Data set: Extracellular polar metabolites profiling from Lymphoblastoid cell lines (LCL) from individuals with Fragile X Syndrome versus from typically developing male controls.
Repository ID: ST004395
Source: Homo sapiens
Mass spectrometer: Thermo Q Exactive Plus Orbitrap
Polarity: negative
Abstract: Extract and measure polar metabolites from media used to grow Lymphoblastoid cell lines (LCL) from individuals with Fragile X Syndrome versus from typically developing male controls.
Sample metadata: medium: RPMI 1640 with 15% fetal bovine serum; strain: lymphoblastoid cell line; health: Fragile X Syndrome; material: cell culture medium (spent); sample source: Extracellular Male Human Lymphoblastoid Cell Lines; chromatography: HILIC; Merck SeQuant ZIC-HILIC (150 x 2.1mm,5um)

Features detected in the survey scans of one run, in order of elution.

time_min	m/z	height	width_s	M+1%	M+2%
7.72	94.003	1.6e5	6	-	-
7.72	185.082	1.5e5	32	-	-
7.72	164.046	1.5e5	7	-	-
7.72	150.030	1.4e5	6	-	-
7.72	134.071	1.4e5	7	-	-
7.72	225.089	1.4e5	9	-	-
7.72	193.072	1.3e5	6	-	-
7.72	196.062	1.3e5	7	-	-
7.72	161.082	1.3e5	6	-	-
7.72	187.097	1.3e5	42	-	-
7.72	212.093	1.3e5	7	-	-
7.72	156.865	1.2e5	9	-	-
7.72	111.055	1.2e5	9	-	-
7.72	239.105	1.2e5	6	-	-
7.72	139.050	1.1e5	29	-	-
7.72	140.045	1.1e5	6	-	-
7.72	151.873	1.1e5	9	-	-
7.72	241.084	1.1e5	3	-	-
7.72	191.056	1.1e5	22	-	-
7.72	169.051	1.1e5	7	-	-
7.72	158.081	1.1e5	30	-	-
7.72	144.066	1.0e5	36	-	-
7.72	191.093	1.0e5	6	-	-
7.72	203.093	9.6e4	7	-	-
7.72	255.100	9.6e4	5	-	-
7.72	178.061	9.5e4	7	-	-
7.72	205.072	9.2e4	7	-	-
7.72	154.086	9.2e4	36	-	-
7.72	172.051	9.1e4	6	-	-
7.72	132.019	9.0e4	4	-	-
7.72	232.084	8.5e4	6	-	-
7.72	142.040	8.5e4	7	-	-
7.72	139.014	8.3e4	6	-	-
7.72	226.073	8.2e4	7	-	-
7.72	158.035	7.9e4	7	-	-
7.72	170.046	7.5e4	22	-	-
7.72	128.870	7.4e4	7	-	-
7.72	199.073	7.3e4	6	-	-
7.72	165.077	7.0e4	6	-	-
7.72	217.072	6.9e4	6	-	-
7.72	185.046	6.8e4	6	-	-
7.72	224.094	6.7e4	9	-	-
7.72	117.054	6.6e4	13	-	-
7.72	128.071	6.4e4	19	-	-
7.72	253.084	6.4e4	4	-	-
7.72	162.030	6.3e4	6	-	-
7.72	246.100	6.3e4	9	-	-
7.72	98.035	6.0e4	6	-	-
7.72	220.083	5.6e4	7	-	-
7.72	201.801	5.5e4	10	-	-
7.72	244.985	5.5e4	4	-	-
7.72	296.126	5.3e4	4	-	-
7.72	112.050	5.2e4	6	-	-
7.72	231.006	4.4e4	4	-	-
7.72	263.105	4.4e4	4	-	-
7.75	117.927	4.1e5	6	-	-
7.75	81.044	3.4e5	29	-	-
7.75	82.040	3.2e5	7	-	-
7.75	121.040	2.4e5	7	-	-
7.75	110.035	2.1e5	9	-	-
7.75	116.024	2.0e5	7	-	-
7.75	213.089	1.8e5	7	-	-
7.75	190.073	1.7e5	7	-	-
7.75	119.024	1.7e5	7	-	-
7.75	138.066	1.6e5	7	-	-
7.75	214.073	1.6e5	7	-	-
7.75	174.078	1.3e5	7	-	-
7.75	174.066	1.3e5	6	-	-
7.75	211.073	1.0e5	6	-	-
7.75	96.055	1.0e5	9	-	-
7.75	200.057	9.9e4	6	-	-
7.75	133.059	9.7e4	7	-	-
7.75	204.088	9.3e4	7	-	-
7.75	76.003	9.3e4	6	-	-
7.75	137.046	9.2e4	6	-	-
7.75	199.062	9.2e4	6	-	-
7.75	164.082	8.9e4	7	-	-
7.75	176.046	8.5e4	6	-	-
7.75	188.093	6.3e4	6	-	-
7.75	227.069	5.5e4	6	-	-
7.75	229.072	5.0e4	4	-	-
7.75	255.822	5.3e4	6	-	-
7.77	245.125	1.2e5	17	-	-
7.77	257.819	8.2e4	5	-	-
7.77	248.919	6.1e4	7	-	-
7.77	297.244	5.9e4	12	-	-
7.77	295.007	4.5e4	13	-	-
7.77	164.071	4.5e4	16	-	-
7.77	131.070	4.4e4	7	-	-
7.78	293.010	1.0e5	16	-	-
7.78	298.070	7.1e4	10	7	33
7.78	246.922	6.4e4	10	-	-
7.80	90.932	2.6e5	30	-	-
7.80	92.928	8.7e4	17	-	-
7.80	146.965	7.4e4	19	-	-
7.80	110.999	5.4e4	16	-	-
7.80	96.984	5.1e4	9	-	-
7.80	237.871	4.9e4	4	-	-
7.80	88.996	4.9e4	14	-	-
7.82	368.124	2.1e5	9	-	-
7.82	176.071	8.5e4	26	-	-
7.82	160.892	5.9e4	7	-	-
7.82	260.980	5.9e4	17	-	-
7.82	89.030	4.8e4	13	-	-
7.84	166.053	3.4e5	70	-	-
7.84	239.140	1.0e5	43	11	6
7.84	217.037	1.0e5	16	-	-
7.84	302.073	8.9e4	10	-	-
7.84	397.116	8.7e4	7	-	-
7.84	215.041	8.5e4	11	-	-
7.84	185.111	6.9e4	33	-	-
7.84	203.028	6.4e4	10	-	-
7.84	176.009	6.4e4	7	-	-
7.84	258.982	6.0e4	17	-	-
7.84	203.103	5.9e4	10	-	-
7.84	292.104	5.8e4	10	-	-
7.84	228.048	5.7e4	4	-	-
7.84	192.911	5.4e4	9	-	-
7.84	300.130	4.7e4	6	-	-
7.84	158.126	4.7e4	19	-	-
7.84	140.071	4.4e4	7	-	-
7.84	127.014	4.4e4	6	-	-
7.85	259.091	1.6e5	7	8	-
7.87	146.071	1.8e5	10	-	-
7.87	150.030	1.2e5	19	-	-
7.87	146.054	9.5e4	19	-	-
7.87	199.073	9.0e4	17	-	-
7.87	135.970	8.7e4	30	-	-
7.87	164.082	8.4e4	7	-	-
7.87	147.040	7.9e4	7	-	-
7.87	200.053	7.7e4	10	-	-
7.87	110.043	7.5e4	7	-	-
7.87	141.016	7.3e4	29	-	-
7.87	153.016	6.5e4	19	-	-
7.87	109.076	5.7e4	10	-	-
7.87	233.991	5.3e4	6	-	-
7.87	140.045	5.2e4	7	-	-
7.87	149.035	5.1e4	6	-	-
7.87	191.980	4.8e4	6	-	-
7.87	141.066	4.5e4	6	-	-
7.87	344.979	4.3e4	22	-	-
7.89	74.023	4.2e5	19	-	-
7.89	89.027	1.2e5	6	-	-
7.89	156.056	1.1e5	17	-	-
7.89	174.066	1.1e5	17	-	-
7.89	215.043	8.4e4	11	-	-
7.89	90.922	7.2e4	26	-	-
7.89	110.974	5.9e4	23	-	-
7.89	200.041	5.7e4	11	-	-
7.89	94.037	5.7e4	9	-	-
7.89	84.950	5.2e4	7	-	-
7.89	188.093	4.9e4	11	-	-
7.89	92.994	4.4e4	12	-	-
7.92	150.066	2.9e5	19	-	-
7.92	194.049	2.1e5	13	-	-
7.92	173.046	1.7e5	19	-	-
7.92	133.040	1.6e5	17	-	-
7.92	177.040	1.6e5	30	-	-
7.92	463.094	1.1e5	18	-	-
7.92	72.008	9.3e4	14	-	-
7.92	158.071	9.0e4	14	-	-
7.92	100.984	7.2e4	23	-	-
7.92	277.074	6.3e4	16	-	-
7.92	104.024	5.0e4	6	-	-
7.92	220.083	4.7e4	11	-	-
7.92	299.118	1.9e5	11	-	-
7.92	306.100	1.1e5	9	-	-
7.92	427.126	9.9e4	16	-	-
7.92	296.966	6.6e4	26	-	-
7.92	367.124	5.7e4	6	-	-
7.94	152.046	1.1e5	9	-	-
7.94	161.082	1.1e5	7	-	-
7.94	300.039	1.1e5	34	-	-
7.94	174.078	1.1e5	16	-	-
7.94	213.078	1.0e5	19	-	-
7.94	271.091	9.9e4	10	-	-
7.94	204.088	9.9e4	9	-	-
7.94	178.061	9.3e4	17	-	-
7.94	191.093	8.8e4	7	-	-
7.94	200.057	7.5e4	17	-	-
7.94	150.055	7.1e4	13	-	-
7.94	176.046	6.5e4	14	-	-
7.94	126.055	5.5e4	7	-	-
7.94	257.115	5.1e4	4	-	-
7.94	146.024	4.3e4	23	-	-
7.96	484.000	2.2e5	23	-	-
7.96	352.093	5.7e4	11	-	-
7.96	184.960	5.6e4	7	-	-
7.96	230.012	4.7e4	7	-	-
7.99	194.045	2.2e5	14	-	-
7.99	353.090	1.7e5	13	-	-
7.99	139.983	1.4e5	16	-	-
7.99	317.024	1.2e5	14	-	-
7.99	217.119	1.1e5	11	-	-
7.99	345.563	4.5e4	7	-	-
8.01	296.046	1.5e5	14	-	-
8.01	212.053	1.5e5	16	-	-
8.01	283.091	1.4e5	9	-	-
8.01	151.983	1.3e5	17	-	-
8.01	144.037	9.8e4	21	-	-
